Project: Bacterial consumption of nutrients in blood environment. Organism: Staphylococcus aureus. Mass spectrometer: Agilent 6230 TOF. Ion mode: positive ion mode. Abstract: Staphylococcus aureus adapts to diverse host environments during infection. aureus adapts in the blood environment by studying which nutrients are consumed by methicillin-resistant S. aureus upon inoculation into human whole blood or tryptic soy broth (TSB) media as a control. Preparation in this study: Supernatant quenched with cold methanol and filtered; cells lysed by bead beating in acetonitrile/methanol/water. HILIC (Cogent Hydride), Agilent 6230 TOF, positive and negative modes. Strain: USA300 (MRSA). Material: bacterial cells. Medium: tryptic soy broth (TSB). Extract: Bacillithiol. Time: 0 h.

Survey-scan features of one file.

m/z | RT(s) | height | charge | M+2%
285.101 | 972 | 1.2e4 | - | -
287.086 | 972 | 8.8e3 | - | -
345.010 | 972 | 7.2e3 | - | -
317.128 | 973 | 1.9e4 | - | -
307.120 | 973 | 1.2e4 | - | -
212.097 | 973 | 8.0e3 | - | -
150.571 | 973 | 7.1e3 | - | -
189.062 | 976 | 7.8e3 | - | -
192.067 | 977 | 1.1e4 | - | -
218.151 | 978 | 7.9e3 | - | -
199.013 | 979 | 3.4e4 | - | -
203.062 | 980 | 1.9e4 | - | -
235.081 | 980 | 1.2e4 | - | -
285.097 | 980 | 1.1e4 | - | -
235.129 | 980 | 9.3e3 | - | -
412.966 | 980 | 7.0e3 | - | -
314.012 | 981 | 1.2e4 | - | -
283.104 | 982 | 1.4e4 | - | -
285.101 | 982 | 9.7e3 | - | -
288.104 | 982 | 7.4e3 | - | -
337.055 | 983 | 1.3e4 | - | -
115.080 | 983 | 1.3e4 | - | -
305.109 | 983 | 1.0e4 | - | -
200.006 | 984 | 2.1e4 | - | -
182.091 | 984 | 1.7e4 | - | -
171.073 | 984 | 1.2e4 | - | -
251.107 | 985 | 1.0e4 | - | -
189.058 | 985 | 8.0e3 | - | -
196.089 | 986 | 1.2e4 | - | -
272.098 | 986 | 1.0e4 | - | -
212.099 | 986 | 8.1e3 | - | -
250.102 | 988 | 1.6e4 | - | -
264.074 | 988 | 9.4e3 | - | -
252.992 | 990 | 1.1e4 | - | -
285.106 | 991 | 1.1e4 | - | -
219.051 | 991 | 1.0e4 | - | -
262.066 | 992 | 2.7e4 | - | -
221.111 | 992 | 2.5e4 | - | -
200.006 | 992 | 2.0e4 | - | -
132.086 | 992 | 1.8e4 | - | -
287.089 | 992 | 1.1e4 | - | -
352.958 | 992 | 9.9e3 | - | -
413.231 | 993 | 7.9e3 | - | -
223.097 | 994 | 1.7e4 | - | -
381.216 | 994 | 8.0e3 | - | -
277.097 | 995 | 9.8e3 | - | -
314.012 | 996 | 1.3e4 | - | -
322.243 | 996 | 9.3e3 | - | -
189.063 | 996 | 8.0e3 | - | -
228.090 | 998 | 2.9e4 | - | -
249.091 | 998 | 1.1e4 | - | -
175.032 | 998 | 1.1e4 | - | -
178.117 | 998 | 8.9e3 | - | -
321.026 | 998 | 8.7e3 | - | -
121.554 | 998 | 8.5e3 | - | -
316.977 | 998 | 7.3e3 | - | -
113.049 | 999 | 1.1e4 | - | -
147.000 | 999 | 8.1e3 | - | -
127.069 | 1000 | 3.1e4 | - | -
273.079 | 1000 | 1.1e4 | - | -
204.126 | 1000 | 9.5e3 | - | -
300.021 | 1000 | 8.7e3 | - | -
68.019 | 1000 | 7.3e3 | - | -
178.123 | 1003 | 9.9e3 | - | -
264.071 | 1003 | 9.3e3 | - | -
288.111 | 1003 | 8.0e3 | - | -
232.103 | 1004 | 1.4e4 | - | -
222.109 | 1004 | 1.3e4 | - | -
147.004 | 1004 | 7.3e3 | - | -
279.095 | 1005 | 1.2e4 | - | -
104.062 | 1005 | 1.0e4 | - | -
329.160 | 1005 | 7.1e3 | - | -
293.039 | 1005 | 6.9e3 | - | -
199.015 | 1006 | 2.9e4 | - | -
182.090 | 1006 | 1.7e4 | - | -
192.068 | 1006 | 1.0e4 | - | -
277.103 | 1006 | 8.9e3 | - | -
132.084 | 1008 | 1.8e4 | - | -
215.108 | 1008 | 1.7e4 | - | -
307.121 | 1008 | 1.1e4 | - | -
321.025 | 1008 | 9.1e3 | - | -
322.185 | 1009 | 1.7e4 | - | -
158.997 | 1009 | 1.5e4 | - | -
413.231 | 1010 | 9.2e3 | - | -
241.091 | 1011 | 3.4e4 | - | -
200.015 | 1011 | 2.3e4 | - | -
314.014 | 1011 | 1.3e4 | - | -
219.053 | 1012 | 9.7e3 | - | -
191.057 | 1012 | 8.6e3 | - | -
219.139 | 1012 | 8.5e3 | - | -
288.106 | 1012 | 7.4e3 | - | -
210.101 | 1014 | 1.9e4 | - | -
241.088 | 1016 | 3.4e4 | - | -
337.052 | 1016 | 1.2e4 | - | -
311.148 | 1016 | 9.9e3 | - | -
252.990 | 1016 | 8.4e3 | - | -
235.165 | 1016 | 8.3e3 | - | -
121.555 | 1016 | 7.0e3 | - | -
76.038 | 1017 | 1.9e4 | - | -
213.107 | 1017 | 1.6e4 | - | -
237.107 | 1018 | 2.0e4 | - | -
92.066 | 1018 | 1.7e4 | - | -
249.094 | 1018 | 1.2e4 | - | -
178.114 | 1018 | 8.6e3 | - | -
288.110 | 1018 | 7.8e3 | - | -
339.209 | 1018 | 7.3e3 | - | -
272.099 | 1019 | 1.1e4 | - | -
520.343 | 1019 | 7.5e3 | - | -
268.125 | 1020 | 8.8e3 | - | -
266.104 | 1020 | 7.1e3 | - | -
235.082 | 1021 | 1.2e4 | - | -
316.977 | 1021 | 7.7e3 | - | -
254.119 | 1021 | 7.4e3 | - | -
192.120 | 1021 | 7.0e3 | - | -
362.976 | 1022 | 9.7e3 | - | -
151.127 | 1022 | 7.8e3 | - | -
254.115 | 1022 | 7.7e3 | - | -
233.057 | 1023 | 2.1e4 | - | -
287.092 | 1023 | 1.1e4 | - | -
272.103 | 1024 | 1.2e4 | - | -
291.096 | 1024 | 1.0e4 | - | -
212.099 | 1024 | 9.1e3 | - | -
252.994 | 1024 | 8.6e3 | - | -
314.019 | 1025 | 1.3e4 | - | -
307.119 | 1025 | 1.2e4 | - | -
191.066 | 1025 | 1.2e4 | - | -
297.030 | 1025 | 7.4e3 | - | -
228.091 | 1026 | 2.9e4 | - | -
76.035 | 1026 | 1.9e4 | - | -
273.082 | 1026 | 1.0e4 | - | -
311.197 | 1026 | 7.2e3 | - | -
154.073 | 1027 | 7.6e3 | - | -
132.089 | 1028 | 1.6e4 | - | -
248.080 | 1029 | 1.5e4 | - | -
192.067 | 1029 | 1.1e4 | - | -
233.068 | 1030 | 2.1e4 | - | -
314.015 | 1030 | 1.4e4 | - | -
189.061 | 1030 | 8.4e3 | - | -
325.036 | 1030 | 7.2e3 | - | -
322.190 | 1031 | 1.8e4 | - | -
177.088 | 1031 | 1.5e4 | - | -
196.093 | 1031 | 1.3e4 | - | -
199.089 | 1031 | 1.1e4 | - | -
277.178 | 1032 | 7.8e3 | - | -
200.052 | 1033 | 1.2e4 | - | -
277.100 | 1033 | 1.1e4 | - | -
224.100 | 1033 | 8.0e3 | - | -
182.093 | 1034 | 1.6e4 | - | -
311.151 | 1034 | 1.1e4 | - | -
135.016 | 1034 | 7.7e3 | - | -
109.533 | 1034 | 7.0e3 | - | -
175.033 | 1035 | 9.5e3 | - | -
200.005 | 1037 | 2.1e4 | - | -
305.112 | 1037 | 9.3e3 | - | -
321.030 | 1037 | 8.1e3 | - | -
171.080 | 1038 | 1.5e4 | - | -
362.981 | 1038 | 8.1e3 | - | -
172.086 | 1039 | 1.1e4 | - | -
273.076 | 1039 | 1.0e4 | - | -
218.149 | 1039 | 8.9e3 | - | -
325.037 | 1040 | 7.2e3 | - | -
200.015 | 1041 | 2.1e4 | - | -
115.080 | 1041 | 1.3e4 | - | -
322.243 | 1041 | 8.0e3 | - | -
345.013 | 1041 | 7.4e3 | - | -
297.026 | 1041 | 7.3e3 | - | -
213.109 | 1043 | 1.8e4 | - | -
249.098 | 1043 | 1.6e4 | - | -
216.076 | 1043 | 1.1e4 | - | -
150.570 | 1043 | 7.1e3 | - | -
199.014 | 1044 | 3.1e4 | - | -
270.113 | 1044 | 1.5e4 | - | -
172.088 | 1044 | 1.0e4 | - | -
182.089 | 1045 | 1.6e4 | - | -
307.122 | 1045 | 1.1e4 | - | -
189.058 | 1045 | 9.9e3 | - | -
362.974 | 1045 | 8.7e3 | - | -
67.522 | 1045 | 7.1e3 | - | -
327.150 | 1045 | 6.9e3 | - | -
293.113 | 1046 | 1.8e4 | - | -
266.104 | 1046 | 8.3e3 | - | -
215.114 | 1047 | 2.2e4 | - | -
310.057 | 1047 | 1.2e4 | - | -
272.102 | 1047 | 1.0e4 | - | -
236.090 | 1047 | 8.6e3 | - | -
142.070 | 1048 | 1.1e4 | - | -
352.955 | 1048 | 9.6e3 | - | -
339.209 | 1048 | 7.2e3 | - | -
252.992 | 1049 | 8.8e3 | - | -
192.118 | 1049 | 8.0e3 | - | -
228.089 | 1050 | 2.8e4 | - | -
264.070 | 1050 | 1.1e4 | - | -
192.065 | 1050 | 1.1e4 | - | -
276.993 | 1050 | 9.1e3 | - | -
453.214 | 1050 | 7.5e3 | - | -
323.180 | 1050 | 7.4e3 | - | -
213.109 | 1052 | 1.7e4 | - | -
209.186 | 1052 | 8.4e3 | - | -
104.062 | 1053 | 1.0e4 | - | -
172.087 | 1054 | 9.8e3 | - | -
178.118 | 1054 | 9.2e3 | - | -
76.040 | 1055 | 1.8e4 | - | -
287.093 | 1055 | 1.1e4 | - | -
216.078 | 1055 | 9.5e3 | - | -
412.962 | 1055 | 6.9e3 | - | -
198.108 | 1056 | 2.1e4 | - | -
171.088 | 1056 | 1.8e4 | - | -
302.971 | 1056 | 1.1e4 | - | -
126.567 | 1056 | 7.3e3 | - | -
288.109 | 1057 | 8.1e3 | - | -
524.381 | 1057 | 7.2e3 | - | -
232.104 | 1058 | 1.6e4 | - | -
279.096 | 1058 | 1.2e4 | - | -
337.054 | 1058 | 1.2e4 | - | -
158.993 | 1059 | 1.7e4 | - | -
311.156 | 1059 | 1.3e4 | - | -
252.990 | 1059 | 9.7e3 | - | -
297.147 | 1059 | 8.6e3 | - | -
115.079 | 1060 | 1.2e4 | - | -
270.113 | 1061 | 1.4e4 | - | -
413.237 | 1061 | 7.7e3 | - | -
127.069 | 1062 | 3.4e4 | - | -
200.006 | 1062 | 2.3e4 | - | -
233.069 | 1062 | 2.1e4 | - | -
248.075 | 1062 | 1.4e4 | - | -
200.051 | 1062 | 1.4e4 | - | -
273.083 | 1062 | 1.1e4 | - | -
362.975 | 1062 | 9.0e3 | - | -
158.997 | 1063 | 1.6e4 | - | -
235.104 | 1063 | 1.3e4 | - | -
264.116 | 1063 | 8.7e3 | - | -
221.109 | 1065 | 2.5e4 | - | -
352.958 | 1065 | 9.0e3 | - | -
189.062 | 1065 | 7.9e3 | - | -
198.105 | 1066 | 2.0e4 | - | -
293.173 | 1066 | 1.5e4 | - | -
399.247 | 1066 | 8.4e3 | - | -
147.002 | 1066 | 8.1e3 | - | -
121.556 | 1067 | 1.0e4 | - | -
297.029 | 1067 | 7.2e3 | - | -
228.088 | 1068 | 2.8e4 | - | -
210.099 | 1068 | 2.2e4 | - | -
285.113 | 1068 | 1.5e4 | - | -
295.207 | 1068 | 1.3e4 | - | -
307.123 | 1068 | 1.1e4 | - | -
224.101 | 1068 | 7.7e3 | - | -
200.014 | 1069 | 2.3e4 | - | -
310.058 | 1069 | 1.1e4 | - | -
312.020 | 1069 | 1.0e4 | - | -
212.106 | 1069 | 9.1e3 | - | -
345.014 | 1069 | 7.9e3 | - | -
215.116 | 1070 | 2.3e4 | - | -
216.081 | 1070 | 9.1e3 | - | -
185.591 | 1070 | 7.7e3 | - | -
314.019 | 1071 | 1.4e4 | - | -
189.058 | 1071 | 8.7e3 | - | -
240.123 | 1071 | 8.7e3 | - | -
264.113 | 1071 | 8.2e3 | - | -
278.214 | 1072 | 1.9e4 | - | -
182.090 | 1072 | 1.7e4 | - | -
281.137 | 1072 | 1.1e4 | - | -
175.038 | 1072 | 1.0e4 | - | -
319.139 | 1072 | 7.1e3 | - | -
178.114 | 1073 | 9.1e3 | - | -
293.040 | 1073 | 6.9e3 | - | -
151.127 | 1074 | 7.8e3 | - | -
251.121 | 1075 | 3.1e4 | - | -
132.088 | 1075 | 1.9e4 | - | -
219.047 | 1075 | 1.0e4 | - | -
205.051 | 1076 | 1.4e4 | - | -
248.079 | 1076 | 1.4e4 | - | -
270.118 | 1076 | 1.1e4 | - | -
76.038 | 1077 | 1.9e4 | - | -
112.552 | 1077 | 1.6e4 | - | -
381.212 | 1077 | 7.8e3 | - | -
234.104 | 1078 | 1.3e4 | - | -
115.081 | 1078 | 1.3e4 | - | -
192.067 | 1078 | 1.2e4 | - | -
277.101 | 1078 | 1.1e4 | - | -
84.994 | 1079 | 1.6e4 | - | -
278.206 | 1080 | 2.2e4 | - | -
219.050 | 1080 | 1.1e4 | - | -
153.074 | 1080 | 1.1e4 | - | -
178.121 | 1080 | 9.2e3 | - | -
399.242 | 1080 | 8.1e3 | - | -
182.093 | 1081 | 1.6e4 | - | -
297.151 | 1081 | 9.7e3 | - | -
80.046 | 1082 | 3.2e4 | - | -
203.059 | 1084 | 2.3e4 | - | -
352.955 | 1084 | 9.8e3 | - | -
322.186 | 1085 | 1.9e4 | - | -
291.104 | 1085 | 8.7e3 | - | -
276.215 | 1085 | 7.3e3 | - | -
172.129 | 1085 | 6.9e3 | - | -
381.214 | 1086 | 7.9e3 | - | -
246.061 | 1087 | 2.7e4 | - | -
233.066 | 1087 | 2.3e4 | - | -
279.104 | 1087 | 1.3e4 | - | -
199.091 | 1087 | 1.2e4 | - | -
291.099 | 1087 | 1.0e4 | - | -
302.975 | 1087 | 9.4e3 | - | -
178.115 | 1087 | 9.0e3 | - | -
252.992 | 1087 | 8.7e3 | - | -
192.118 | 1087 | 8.4e3 | - | -
328.969 | 1088 | 1.1e4 | - | -
224.103 | 1088 | 8.3e3 | - | -
176.142 | 1088 | 7.0e3 | - | -
285.112 | 1089 | 1.4e4 | - | -
413.230 | 1089 | 9.3e3 | - | -
178.121 | 1090 | 9.2e3 | - | -
199.127 | 1090 | 7.1e3 | - | -
240.126 | 1091 | 1.0e4 | - | -
325.161 | 1091 | 7.1e3 | - | -
288.113 | 1093 | 7.9e3 | - | -
369.065 | 1093 | 7.0e3 | - | -
327.151 | 1094 | 8.8e3 | - | -
323.167 | 1094 | 7.3e3 | - | -
253.980 | 1094 | 7.0e3 | - | -
293.129 | 1095 | 1.8e4 | - | -
305.113 | 1095 | 1.0e4 | - | -
288.106 | 1095 | 8.4e3 | - | -
453.214 | 1095 | 6.9e3 | - | -
277.104 | 1096 | 1.2e4 | - | -
218.150 | 1096 | 8.4e3 | - | -
234.106 | 1097 | 1.3e4 | - | -
273.086 | 1097 | 1.1e4 | - | -
297.032 | 1097 | 7.5e3 | - | -
278.200 | 1098 | 2.0e4 | - | -
158.991 | 1098 | 1.7e4 | - | -
205.050 | 1098 | 1.6e4 | - | -
192.073 | 1098 | 1.2e4 | - | -
232.152 | 1098 | 8.8e3 | - | -
316.977 | 1098 | 8.4e3 | - | -
276.217 | 1098 | 7.1e3 | - | -
175.039 | 1099 | 9.2e3 | - | -
223.099 | 1101 | 2.3e4 | - | -
219.139 | 1101 | 8.1e3 | - | -
266.110 | 1101 | 7.1e3 | - | -
233.070 | 1102 | 1.9e4 | - | -
279.103 | 1102 | 1.3e4 | - | -
134.084 | 1103 | 2.4e4 | - | -
198.108 | 1103 | 2.2e4 | - | -
213.107 | 1103 | 1.7e4 | - | -
158.995 | 1103 | 1.6e4 | - | -
287.093 | 1103 | 1.2e4 | - | -
147.002 | 1103 | 7.9e3 | - | -
185.596 | 1103 | 7.1e3 | - | -
209.185 | 1104 | 8.8e3 | - | -
327.152 | 1104 | 8.3e3 | - | -
205.054 | 1105 | 1.5e4 | - | -
219.049 | 1105 | 1.1e4 | - | -
273.081 | 1105 | 1.0e4 | - | -
142.069 | 1106 | 1.1e4 | - | -
127.069 | 1107 | 3.2e4 | - | -
252.990 | 1107 | 8.5e3 | - | -
228.084 | 1108 | 2.6e4 | - | -
254.117 | 1109 | 8.7e3 | - | -
288.112 | 1109 | 8.1e3 | - | -
293.041 | 1109 | 7.3e3 | - | -
280.159 | 1110 | 1.0e4 | - | -
319.136 | 1110 | 8.0e3 | - | -
80.046 | 1111 | 3.1e4 | - | -
273.084 | 1111 | 1.0e4 | - | -
272.107 | 1112 | 1.2e4 | - | -
76.038 | 1113 | 1.8e4 | - | -
312.018 | 1113 | 1.1e4 | - | -
212.103 | 1113 | 9.4e3 | - | -
178.115 | 1113 | 8.1e3 | - | -
121.556 | 1113 | 7.6e3 | - | -
189.060 | 1114 | 8.5e3 | - | -
291.104 | 1114 | 8.4e3 | - | -
219.137 | 1114 | 7.5e3 | - | -
132.084 | 1115 | 1.7e4 | - | -
216.078 | 1115 | 9.9e3 | - | -
235.164 | 1115 | 8.9e3 | - | -
319.140 | 1115 | 7.5e3 | - | -
293.130 | 1116 | 1.8e4 | - | -
279.112 | 1116 | 1.3e4 | - | -
234.104 | 1116 | 1.2e4 | - | -
192.067 | 1116 | 1.1e4 | - | -
362.977 | 1116 | 9.1e3 | - | -
293.136 | 1117 | 1.7e4 | - | -
277.173 | 1117 | 7.1e3 | - | -
233.069 | 1118 | 2.1e4 | - | -
112.553 | 1118 | 1.7e4 | - | -
98.095 | 1118 | 7.5e3 | - | -
323.160 | 1119 | 8.9e3 | - | -
246.122 | 1120 | 1.4e4 | - | -
254.116 | 1120 | 9.0e3 | - | -
352.957 | 1120 | 8.9e3 | - | -
189.061 | 1120 | 8.2e3 | - | -
151.127 | 1120 | 7.8e3 | - | -
278.215 | 1121 | 1.7e4 | - | -
277.101 | 1121 | 1.2e4 | - | -
240.122 | 1121 | 9.5e3 | - | -
399.245 | 1121 | 8.4e3 | - | -
283.023 | 1121 | 7.1e3 | - | -
314.021 | 1122 | 1.5e4 | - | -
150.123 | 1123 | 1.0e4 | - | -
218.148 | 1123 | 8.0e3 | - | -
